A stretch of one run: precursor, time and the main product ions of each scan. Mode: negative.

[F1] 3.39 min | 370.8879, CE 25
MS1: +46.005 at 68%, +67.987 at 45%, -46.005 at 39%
234.9130 383
223.4521 151
174.9565 589
166.9236 999
78.2441 148

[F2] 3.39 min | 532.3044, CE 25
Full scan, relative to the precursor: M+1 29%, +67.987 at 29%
464.3165 999
335.2976 44
196.0383 100

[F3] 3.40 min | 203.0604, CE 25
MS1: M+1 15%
203.0602 213
161.0129 999
158.9974 36
156.9989 67
118.9654 100
114.9379 88

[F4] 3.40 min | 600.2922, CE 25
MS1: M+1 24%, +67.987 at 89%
532.2959 134
508.0959 76
464.3163 999
301.9402 108
196.0384 105
174.9554 110
166.9892 72
112.9853 87

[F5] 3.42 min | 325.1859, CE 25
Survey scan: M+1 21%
325.1849 999
215.8930 75
215.8724 80
189.0082 335
188.9487 87
174.9563 154
144.9430 62
126.9048 62
108.9230 63
104.9537 60

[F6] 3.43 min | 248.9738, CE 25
248.9740 999
180.9227 83
180.9120 138
112.9849 918

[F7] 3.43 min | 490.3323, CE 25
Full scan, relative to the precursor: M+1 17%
490.3315 999
387.9768 66
348.0356 72
285.7473 64
218.9838 71
196.0381 273
165.8283 72
97.0340 64
78.9584 62

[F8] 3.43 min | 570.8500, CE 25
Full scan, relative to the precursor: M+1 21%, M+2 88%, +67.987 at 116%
516.9538 94
440.6514 105
434.8745 327
304.9142 999
213.8435 282
210.7791 109
174.9559 380

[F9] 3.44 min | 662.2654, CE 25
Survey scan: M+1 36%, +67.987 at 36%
594.2791 583
586.2365 444
548.2735 999
448.2858 418
321.9054 377
304.9135 460
223.9613 388
215.0346 627
171.1014 850
112.9849 661

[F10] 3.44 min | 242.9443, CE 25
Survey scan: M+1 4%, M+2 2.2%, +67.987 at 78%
174.9559 999
146.9608 283

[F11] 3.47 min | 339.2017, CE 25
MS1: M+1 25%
339.2010 999
302.9755 79
216.1428 85
158.9284 106
79.0807 74

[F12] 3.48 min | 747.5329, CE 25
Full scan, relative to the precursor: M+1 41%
687.5134 999
662.2201 241
174.9574 257
158.0993 237
114.9445 236
112.9857 293
86.1051 270

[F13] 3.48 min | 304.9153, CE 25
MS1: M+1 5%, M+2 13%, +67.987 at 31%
304.9153 31
174.9559 999
146.9607 167

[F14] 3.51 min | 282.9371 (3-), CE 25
633.2083 136
573.7784 145
335.7157 151
236.9302 130
215.9776 167
214.9497 327
176.7543 147
152.9780 242
150.7623 139
146.9609 999

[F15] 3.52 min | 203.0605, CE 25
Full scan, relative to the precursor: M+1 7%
203.0603 244
161.0129 999
158.9969 45
156.9986 60
118.9657 94
114.9379 69

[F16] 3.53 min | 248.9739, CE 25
248.9740 999
180.9234 91
180.9119 132
112.9849 991

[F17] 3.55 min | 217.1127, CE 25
217.1116 216
175.0651 999
159.8605 279
148.9572 262
148.9471 124
146.9606 379
133.0180 183
127.8698 259
96.9592 172
87.0081 146

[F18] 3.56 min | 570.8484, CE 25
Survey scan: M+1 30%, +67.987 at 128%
434.8748 431
304.9146 999
226.9224 104
215.8844 226
174.9570 472

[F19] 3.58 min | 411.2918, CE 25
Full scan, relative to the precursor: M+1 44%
411.2917 999
274.9055 138
260.8434 47
214.0249 94
214.0029 81
206.9731 73
206.9159 107
174.9567 51

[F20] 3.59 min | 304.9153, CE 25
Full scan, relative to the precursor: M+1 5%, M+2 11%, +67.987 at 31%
304.9144 37
174.9559 999
146.9608 177

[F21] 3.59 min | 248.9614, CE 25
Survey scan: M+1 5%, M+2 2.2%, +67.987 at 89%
180.9714 36
180.9231 102
180.9119 125
112.9849 999

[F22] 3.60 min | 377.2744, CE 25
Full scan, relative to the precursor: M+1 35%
377.2745 999
308.9101 87
243.8403 73
240.8720 68
174.9566 108
104.9535 164

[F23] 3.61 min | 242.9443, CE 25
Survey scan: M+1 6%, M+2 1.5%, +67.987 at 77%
174.9559 999
146.9608 257

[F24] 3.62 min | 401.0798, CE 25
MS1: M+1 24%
357.0901 698
331.1119 999
313.1001 458
264.9400 163
264.8760 205
248.9076 229
214.7899 334
214.7688 200
196.9010 170
112.9848 928

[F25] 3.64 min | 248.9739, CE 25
248.9740 905
180.9229 84
180.9118 136
112.9849 999

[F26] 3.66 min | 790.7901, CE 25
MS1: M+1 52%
706.8856 603
648.9023 594
217.9774 898
112.9848 999

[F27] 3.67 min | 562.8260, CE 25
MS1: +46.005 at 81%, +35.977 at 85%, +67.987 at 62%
332.8860 999
290.9371 773
202.4466 746
123.4216 847
84.7730 715

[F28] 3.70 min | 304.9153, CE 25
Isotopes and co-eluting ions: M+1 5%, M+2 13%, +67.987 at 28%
304.9142 35
174.9559 999
146.9608 172

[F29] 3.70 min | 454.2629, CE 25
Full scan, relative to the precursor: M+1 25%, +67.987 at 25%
386.2743 899
308.2969 999
248.0588 348
213.9803 643
213.9559 686
112.9846 972
92.9486 372
85.9027 305

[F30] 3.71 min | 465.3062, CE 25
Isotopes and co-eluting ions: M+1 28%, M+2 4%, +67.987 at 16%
465.3060 999
96.9593 96

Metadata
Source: Homo sapiens
Instrument: ABI Sciex 6600 TripleTOF
Sample: strain: PLC/PRF/5 (PLC) hepatocellular carcinoma cell line; genotype: circLARP2 knockout; material: Cultured cells; chromatography: HILIC; ACQUITY UPLC BEH Amide (100 x 2.1mm,1.7um)
Dataset: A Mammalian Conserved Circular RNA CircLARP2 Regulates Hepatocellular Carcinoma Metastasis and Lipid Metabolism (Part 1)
